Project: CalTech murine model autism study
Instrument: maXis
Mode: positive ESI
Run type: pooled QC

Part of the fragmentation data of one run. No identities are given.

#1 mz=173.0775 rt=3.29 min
质荷比,相对强度
80.9923,598
130.0650,782
131.9302,1379
145.0952,735
148.9457,529
149.9377,851
150.0150,552
155.9720,851
167.9529,437
170.0410,552
173.0767,9999

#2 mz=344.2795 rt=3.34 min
质荷比,相对强度
85.0272,4323
85.0632,693
114.0649,825
116.9296,891
123.0444,759
133.0989,594
149.1299,825
157.0825,660
163.0762,1782
177.1292,990
189.0002,726
203.0914,759
240.2319,660
267.8630,693
272.0356,891
285.1417,1056
285.1776,825
285.2104,627
293.1302,429
298.7915,858
307.2511,759
311.7487,924
316.6722,1056
323.0059,726
325.2657,1749
336.6632,660
338.9591,660
344.2766,9999

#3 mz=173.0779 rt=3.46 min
质荷比,相对强度
74.9299,418
84.9593,696
88.9693,696
121.0611,719
127.9967,673
131.9272,441
149.9388,673
150.9677,580
167.9471,1415
173.0782,9999

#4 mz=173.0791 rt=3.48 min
质荷比,相对强度
88.0145,814
109.1046,646
131.9324,574
149.9394,1817
150.0144,1363
150.9605,598
154.9659,550
156.1063,550
168.9800,383
169.0017,718
173.0773,9999

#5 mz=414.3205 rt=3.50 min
质荷比,相对强度
85.0293,2851
97.0800,483
111.0405,759
119.0826,2413
120.0868,575
133.0681,735
135.1165,920
137.0943,644
144.1034,598
147.0090,506
190.9509,483
208.9398,506
241.1004,483
245.0604,483
250.2088,644
271.0987,666
286.0093,804
287.0715,506
288.0797,713
292.8441,529
317.3317,552
331.2155,483
347.9295,575
354.9739,621
355.2592,552
385.1401,529
408.7189,506
414.3206,9999

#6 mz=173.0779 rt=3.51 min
质荷比,相对强度
131.9148,583
131.9325,1632
149.9414,1678
150.0172,466
155.9737,396
167.9548,606
173.0790,9999

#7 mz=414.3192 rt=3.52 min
质荷比,相对强度
82.9119,1010
85.0307,4292
119.0842,7729
120.0910,3383
136.0815,1817
149.0573,1313
179.0050,1666
191.1445,1111
206.0278,1413
246.9218,1212
256.9979,859
281.1319,1010
282.1094,1363
284.9366,1111
300.9540,808
322.2289,1010
337.2083,1212
338.0045,1262
339.0133,959
350.8658,1313
360.1315,808
360.7831,1010
369.0490,1262
380.9595,959
394.9616,1010
395.7133,1010
402.2109,1313
414.3212,9999

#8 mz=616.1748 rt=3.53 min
质荷比,相对强度
177.1150,1157
209.0597,881
213.1902,1047
225.9471,1074
233.1621,771
265.8460,881
273.1331,744
275.1582,909
308.7654,937
314.9793,964
327.1763,771
339.1635,1019
359.8683,881
407.1420,744
484.1428,909
496.1482,937
497.1555,1900
498.1451,3664
499.1485,1377
532.0841,799
555.1552,1047
557.1608,7797
558.1752,2810
585.3299,854
608.1701,937
614.1785,2121
614.3259,799
616.1768,9999

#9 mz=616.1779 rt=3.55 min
质荷比,相对强度
143.1174,254
210.1105,305
232.9259,264
260.8788,295
285.2425,244
296.1277,285
344.9747,295
369.1134,325
432.5170,335
437.1880,467
488.0227,254
493.2667,244
496.1526,264
497.1396,569
498.1505,2032
499.1469,620
538.2817,254
543.1407,366
555.1589,376
557.1222,782
557.1644,3952
558.1694,1230
560.2363,396
584.9907,335
591.9000,285
612.0895,264
614.1879,610
616.1735,9999

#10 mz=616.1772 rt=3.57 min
质荷比,相对强度
149.1549,258
178.1124,237
197.1276,244
206.0859,229
235.1212,265
243.0302,237
255.1478,222
335.2193,215
335.8195,215
439.2029,215
455.8792,215
458.3107,352
484.1561,258
496.1640,438
497.1406,495
498.1461,1643
499.1648,1262
500.1601,294
502.8617,309
507.9858,215
540.9323,323
555.1666,229
556.2092,237
557.1634,4067
558.1688,1621
575.0222,215
614.1796,789
616.1780,9999

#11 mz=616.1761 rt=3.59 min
质荷比,相对强度
116.0735,256
161.0139,242
201.0830,286
214.0669,220
281.1267,234
300.1077,403
318.8813,220
364.1508,242
417.1049,308
437.1900,535
438.1936,425
469.1346,271
482.2634,220
483.1184,337
484.1263,264
497.1385,828
498.1489,2959
499.1526,1011
500.1609,271
516.1588,315
543.1401,410
550.9605,293
557.1619,4423
558.1646,1538
559.1597,337
613.6800,234
614.1744,1142
616.1757,9999

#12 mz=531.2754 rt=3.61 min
质荷比,相对强度
79.0568,238
91.0537,227
111.0474,399
118.0776,216
118.0950,327
119.0858,9999
120.0884,493
133.0628,637
135.0815,460
161.1278,205
241.9829,222
243.1019,266
263.1263,1092
295.1333,205
307.1176,604
381.0779,211
389.3172,233
397.2019,1014
415.2169,322
434.1830,344
531.2740,2588

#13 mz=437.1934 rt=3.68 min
质荷比,相对强度
122.0938,1056
135.0834,986
158.0134,739
181.9683,810
199.0058,810
203.1121,774
208.8248,739
295.0537,739
301.2597,1091
306.8223,739
338.1467,669
344.0209,774
355.1922,1021
367.6528,633
368.1947,739
376.9753,633
378.0030,986
378.2285,986
383.4687,1127
386.0840,845
410.1628,951
410.7631,1232
411.8764,633
411.9104,739
414.2063,845
433.2476,1232
435.2209,704
437.1896,9999

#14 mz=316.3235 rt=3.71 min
质荷比,相对强度
86.1035,700
99.9876,588
104.1073,952
106.0845,1344
222.1565,532
225.9998,532
233.0676,980
239.9909,616
247.0423,868
280.2372,1092
288.0869,840
291.0178,504
297.0933,504
298.3110,504
305.1572,756
316.3210,9999

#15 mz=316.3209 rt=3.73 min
质荷比,相对强度
105.0100,1208
140.9866,1063
141.9904,1352
147.0816,918
149.0625,1063
164.9799,531
165.9966,870
171.0793,1691
176.0265,821
194.9752,1545
201.0431,1305
209.0019,870
225.0428,870
229.1787,1208
245.0881,1256
260.0965,821
273.7468,2029
275.0125,870
276.1492,1256
278.2197,1160
294.9162,918
299.2560,1160
307.0955,773
311.1933,1401
316.3242,9999

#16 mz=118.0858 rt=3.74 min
质荷比,相对强度
116.9675,439
117.0639,1171
117.9564,544
118.0863,9999

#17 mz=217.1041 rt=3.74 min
质荷比,相对强度
116.0021,720
133.9304,1462
135.9260,839
149.0108,767
151.0199,431
151.9335,1367
170.9505,576
176.0209,456
191.0600,576
199.9532,431
212.9827,336
214.1277,648
217.1042,9999

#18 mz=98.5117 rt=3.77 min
质荷比,相对强度
87.0044,9999
87.0787,2047
94.0168,866
96.0125,3386
96.0484,1496

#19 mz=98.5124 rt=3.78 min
质荷比,相对强度
77.9990,2199
87.0036,9999
88.0036,3401
88.0210,1400
96.0112,2400
96.0681,800
97.0103,4067

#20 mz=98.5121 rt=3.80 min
质荷比,相对强度
77.9989,2170
87.0051,9999
96.0106,9457

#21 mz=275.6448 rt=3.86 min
质荷比,相对强度
99.9848,4226
107.0855,3942
118.9203,3662
135.0746,7465
146.9935,3803
153.1233,3662
163.0555,5068
168.9582,3098
170.9154,3098
177.0895,4506
184.0688,9999
185.0770,3520
193.1159,4084
199.0294,3381
203.0579,3520
206.9770,4084
211.9912,3239
212.1937,3662
213.0033,3803
214.9400,7182
240.0922,3520
241.0977,3520
244.0777,5209
245.0218,3803
246.9501,3662
253.0783,4226
256.0041,7607
274.0070,9716

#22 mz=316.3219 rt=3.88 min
质荷比,相对强度
105.0309,1166
106.0851,1888
120.9526,1250
129.0828,944
142.9637,528
149.0592,1611
161.0565,666
190.9637,583
193.1247,583
207.0685,833
229.2301,528
234.1936,944
237.9925,528
240.0981,611
245.9422,695
267.1404,778
269.0418,555
274.9623,472
277.1471,1722
279.2324,472
286.1045,528
287.1501,444
316.3234,9999

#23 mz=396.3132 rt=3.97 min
质荷比,相对强度
77.0042,700
82.9468,900
85.0278,2325
109.0968,650
129.0764,825
144.1042,625
177.0004,575
189.0193,500
193.1933,625
212.9570,550
217.2037,525
234.9817,750
235.0986,525
244.0706,475
265.0520,575
280.1246,575
291.2198,600
313.2133,500
339.7788,775
341.2478,775
343.2811,575
353.2849,1324
356.9535,475
370.9162,700
379.3128,4299
380.3235,1100
394.2984,925
396.3110,9999

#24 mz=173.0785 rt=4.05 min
质荷比,相对强度
114.0503,975
130.0653,818
131.9149,440
132.9568,1698
149.9406,2988
150.0113,1510
150.9719,723
167.9533,629
173.0780,9999

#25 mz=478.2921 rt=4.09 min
质荷比,相对强度
123.1207,3570
125.0275,2500
135.0843,2976
136.0626,3690
137.1327,2618
142.0224,3928
192.8829,3094
202.9718,3333
215.9897,3453
219.1350,3213
225.0665,2857
271.1350,2976
280.0732,5120
298.0179,3570
306.2856,9999
308.2815,2976
319.2647,4285
331.2083,2618
337.2408,2976
337.2774,8095
339.2722,3570
351.1688,2618
385.1787,2857
411.2068,3690
428.2703,2738
445.2133,4048
457.0123,2857
460.2839,7264

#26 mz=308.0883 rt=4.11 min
质荷比,相对强度
75.0227,1235
77.0212,1434
93.0755,1116
113.9663,796
137.0061,876
147.0347,1195
157.1234,1235
165.0166,1195
167.0833,1274
173.1519,956
210.0333,1195
210.9231,717
211.9390,876
216.0116,1434
226.9498,1355
267.0540,1992
267.1567,1195
285.0744,9999
286.0182,837
286.8608,1195
288.1470,757
292.0992,1155
292.9543,996
293.3126,757
303.0817,4741
304.1065,2270
305.0661,1155
306.2124,757

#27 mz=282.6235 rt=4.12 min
质荷比,相对强度
95.0884,6113
118.9203,7914
136.9327,2917
139.1532,3056
151.1508,2361
153.0198,2639
154.9371,4167
179.1092,2778
190.9603,9999
191.1783,2500
205.1903,4028
206.0601,5278
210.9603,2778
217.0227,2778
220.0570,3610
228.9811,6806
232.0859,3471
246.9868,3332
247.9856,2361
261.1531,3193
272.8285,1805
274.2188,5136
281.0364,3610

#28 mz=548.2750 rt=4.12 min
质荷比,相对强度
83.0870,389
120.9653,569
141.0908,313
145.9996,313
184.0740,683
185.0724,380
195.0033,323
238.0326,323
321.9083,370
367.1903,560
368.2043,370
385.2679,1053
407.2592,399
425.2698,1072
442.2764,360
485.1964,503
487.2213,1252
503.1967,484
505.2314,6479
506.2378,3017
507.2391,816
521.1917,503
526.9896,948
545.2621,351
545.3513,1025
545.7689,968
546.2537,1196
548.2784,9999

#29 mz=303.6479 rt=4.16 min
质荷比,相对强度
76.0389,4074
82.0692,3210
88.0391,9999
91.0529,7655
95.0841,4814
118.9168,3703
119.8910,4938
154.9358,8022
159.0194,3703
167.0427,4074
172.9530,9013
181.9997,3703
184.0738,5800
190.9637,8393
208.8216,4196
210.9676,5800
212.2379,8642
215.0650,4196
224.0398,3332
227.9420,3332
228.9790,9384
233.9901,3332
235.9643,3950
243.2138,3457
246.9926,9750
252.0923,5556
263.1074,3332
302.1358,5800

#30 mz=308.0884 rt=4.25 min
质荷比,相对强度
95.0455,757
95.0834,801
98.9732,498
104.1110,736
111.9809,671
120.0436,563
124.9963,606
127.0454,974
130.0989,498
142.0796,671
171.9483,563
177.0404,627
198.9637,779
219.2023,498
240.0920,1169
267.0609,1061
272.0208,519
276.8631,714
279.1320,498
285.0708,9999
286.0801,606
287.0612,563
291.2523,714
293.1168,844
298.0731,671
303.0397,693
303.0800,4069
308.0869,2315

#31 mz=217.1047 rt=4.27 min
质荷比,相对强度
108.0879,590
116.0028,849
125.0574,519
129.9910,590
133.9305,519
133.9575,401
135.9266,755
150.9693,307
158.0175,590
163.0404,590
163.0988,873
163.9597,377
169.9535,424
176.0284,495
176.9489,472
182.0320,519
187.9978,660
192.8335,377
192.8891,259
193.0032,543
193.9754,802
205.0493,660
214.9942,519
217.1046,9999

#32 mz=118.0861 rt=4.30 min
质荷比,相对强度
115.0533,1162
118.0869,9999

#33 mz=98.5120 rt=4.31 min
质荷比,相对强度
77.9998,2164
86.0075,4560
87.0045,4211
95.0308,1871
96.0086,9999

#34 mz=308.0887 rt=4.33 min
质荷比,相对强度
76.0437,619
93.0411,580
100.9876,348
101.0603,361
155.0188,503
162.0553,374
171.0443,580
193.0766,374
195.1230,451
197.0423,412
238.0689,348
243.0287,438
245.2266,374
249.9044,425
261.1438,438
266.9729,528
267.0643,1031
274.0924,593
283.6941,399
285.0705,9999
285.2162,374
286.0735,1933
287.0574,412
303.0844,7231
304.0849,1289
305.0780,837
305.1917,387
308.0856,3545

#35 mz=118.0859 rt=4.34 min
质荷比,相对强度
96.5127,1512
118.0851,9999

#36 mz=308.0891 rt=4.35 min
质荷比,相对强度
95.0332,1025
97.0654,792
131.0730,676
146.0517,559
147.0323,583
147.1153,652
171.0445,536
179.0366,513
179.0804,652
196.0572,676
198.0595,1025
220.9835,489
224.0022,746
245.2256,559
265.0620,583
267.0584,536
273.9891,652
283.9969,513
285.0305,979
285.0756,9999
286.0746,2004
286.8833,559
287.0716,536
293.0345,629
303.0862,6664
304.0847,1561
305.0862,583
308.0876,3891

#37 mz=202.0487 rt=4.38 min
质荷比,相对强度
131.0503,1033
149.1297,1315
156.9813,751
167.9664,1315
171.1045,1174
177.9803,798
178.0099,892
178.9502,657
197.1382,1831
202.0481,9999

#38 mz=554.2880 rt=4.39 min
质荷比,相对强度
105.0780,311
115.9692,471
131.0898,518
133.0996,679
135.1141,632
147.1183,556
157.0494,377
159.0978,349
180.0938,264
195.9489,292
225.9950,367
253.0645,283
293.1775,320
315.0391,311
354.2763,500
407.1722,273
408.6950,292
413.1826,481
413.2674,9999
414.2163,320
414.2687,2365
415.2481,330
415.2881,509
432.5277,330
437.2158,264
478.3310,349
552.2776,311
554.2855,1809

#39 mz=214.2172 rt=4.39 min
质荷比,相对强度
88.0718,568
116.1089,568
124.1130,444
131.9275,518
132.9314,543
150.9448,543
151.9357,864
162.0063,444
172.9299,296
182.1074,617
187.1172,889
188.9525,864
190.9654,1235
192.9931,568
196.1263,790
196.1699,444
196.9588,444
207.1963,642
207.9618,593
209.1007,691
209.9835,741
214.2144,9999

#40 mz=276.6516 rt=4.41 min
质荷比,相对强度
83.0519,4482
86.0942,4311
98.9720,3447
104.1040,6205
124.9943,5170
131.9653,5000
136.9339,3447
157.1243,3794
167.0446,4826
168.0407,3276
171.0738,4138
172.9874,3794
184.0724,3447
206.9197,5346
209.0841,5000
210.9695,9999
213.9506,3103
214.9418,7240
221.1180,3620
228.9504,3103
228.9830,6035
244.0112,3103
248.9330,3276
254.1686,5517
254.9922,4482
256.1246,6552
270.9661,4311
275.0911,5000

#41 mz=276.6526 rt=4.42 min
质荷比,相对强度
79.9518,1379
86.0978,4741
104.1070,3447
118.9163,1723
118.9979,2156
124.9921,3276
161.9584,1810
167.0453,3447
168.9718,2844
184.0742,9999
196.9282,2844
213.0036,2069
215.0503,1982
221.1142,2156
225.1103,2413
226.0173,1638
228.9789,1810
256.0032,4914
257.2472,3447
259.1746,1551
261.2084,1723
270.9813,2844
274.0063,1723

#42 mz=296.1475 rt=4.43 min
质荷比,相对强度
81.0717,1882
95.0906,1774
99.1127,1720
125.1223,1882
131.0001,1398
166.0276,1559
180.9581,1505
184.0742,4462
214.9410,4462
221.9594,1720
222.1219,1612
228.9849,1666
237.9895,4355
239.2315,1612
240.1042,1398
240.2416,3278
256.0041,9784
257.9935,1612
258.0161,2903
268.1376,1505
270.0189,1398
274.0134,6020
276.1381,1882
277.1551,9999
285.1402,4624
286.1497,1774
293.8633,1827
294.1448,4624

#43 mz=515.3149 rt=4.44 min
质荷比,相对强度
86.0981,634
104.1066,4504
105.1081,551
146.9837,1339
147.9864,270
162.9468,353
173.0721,276
184.0733,457
198.9683,358
216.9788,259
228.9799,281
258.0406,270
273.0041,320
296.9481,468
313.2716,1400
314.2801,424
330.1335,375
359.1849,231
449.2052,375
459.2485,9999
460.2569,1626
477.7788,259
478.3366,1080
479.2611,303
479.3363,298
485.7763,827
496.3398,248
515.3180,8647

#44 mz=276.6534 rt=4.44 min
质荷比,相对强度
99.9852,2386
104.1087,2386
111.1195,3750
152.9048,2159
166.0642,2159
167.0705,2273
172.1318,1932
184.0729,9999
195.9253,2842
210.0952,3635
216.9788,2159
221.1196,2954
240.1011,1932
246.9853,2842
247.1140,2614
252.9515,2614
254.9975,4431
255.9480,1817
258.0794,3408
268.1482,3296
270.9163,2954
270.9715,4318
273.0051,4091
275.1471,2046

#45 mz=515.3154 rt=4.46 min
质荷比,相对强度
86.0966,2005
104.1059,3984
105.1094,384
146.9816,1703
163.1508,371
173.0423,426
175.0779,426
178.1167,371
184.0741,728
198.9652,343
228.9813,384
239.2325,412
313.2036,453
313.2759,1181
315.2888,343
331.2262,659
390.1982,357
424.8615,384
459.2495,9999
460.2559,961
471.3219,439
478.3351,934
479.3503,536
485.7667,398
486.2833,824
497.3402,481
506.2099,453
515.3143,8954

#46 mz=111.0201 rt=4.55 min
质荷比,相对强度
87.0050,7035
88.0048,3923
90.9502,988
95.9754,814
96.0097,9999
96.0627,959
97.0108,2937
97.0281,1075
99.0113,2558
100.0100,1017
101.1352,523
105.0168,1511
106.0174,1221
107.0128,930
108.8577,494
109.0180,843

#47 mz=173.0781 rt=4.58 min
质荷比,相对强度
95.0907,1040
131.9211,1006
131.9718,705
134.0108,906
149.9400,1946
150.0200,570
150.9641,872
167.0207,1443
167.9694,604
168.9535,671
173.0798,9999

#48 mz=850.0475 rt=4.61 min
质荷比,相对强度
104.1023,973
120.0829,1770
142.1238,914
185.9553,767
195.1147,944
216.0967,885
217.0965,796
244.0917,1268
263.2108,1003
371.2232,767
442.2420,856
454.2964,826
461.1639,914
495.0635,1416
540.2516,796
542.3098,1033
543.9625,826
566.8530,1150
587.1321,885
594.1838,796
700.2845,826
741.3767,944
803.0745,856
808.0020,9999
809.0147,1888
817.9260,826
843.4670,1327
847.6346,1062

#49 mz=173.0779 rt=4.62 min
质荷比,相对强度
90.9043,294
131.9319,1672
149.9326,368
155.9748,460
162.9894,386
170.1849,441
170.9863,349
173.0779,9999

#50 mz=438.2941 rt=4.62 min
质荷比,相对强度
83.0861,649
107.0839,582
115.0380,559
119.0824,582
155.0053,425
171.0649,403
183.1138,470
198.0600,626
198.1168,492
202.2186,447
203.1512,470
255.0273,604
266.2826,6064
267.2834,984
268.2849,447
281.8813,425
284.2936,1252
285.2969,492
300.9239,425
322.7833,403
329.1841,447
330.2049,447
374.0422,626
392.0909,626
395.2569,559
421.3088,895
436.7258,514
438.2976,9999

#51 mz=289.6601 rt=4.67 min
质荷比,相对强度
81.0608,2394
95.0831,4155
97.1049,3027
106.0497,1831
122.0820,2253
139.0284,2253
158.0388,1971
167.1682,1902
177.0318,2253
180.9223,2394
184.0733,8803
189.0011,3027
214.9417,5000
215.9463,2253
220.9692,2534
233.1110,2324
240.0981,9999
241.1029,3027
246.9845,1971
252.9587,3310
256.0028,8730
260.0966,2042
265.2508,3027
270.9699,3169
273.0057,1902
279.1250,2394
280.1277,2253
283.8395,2253
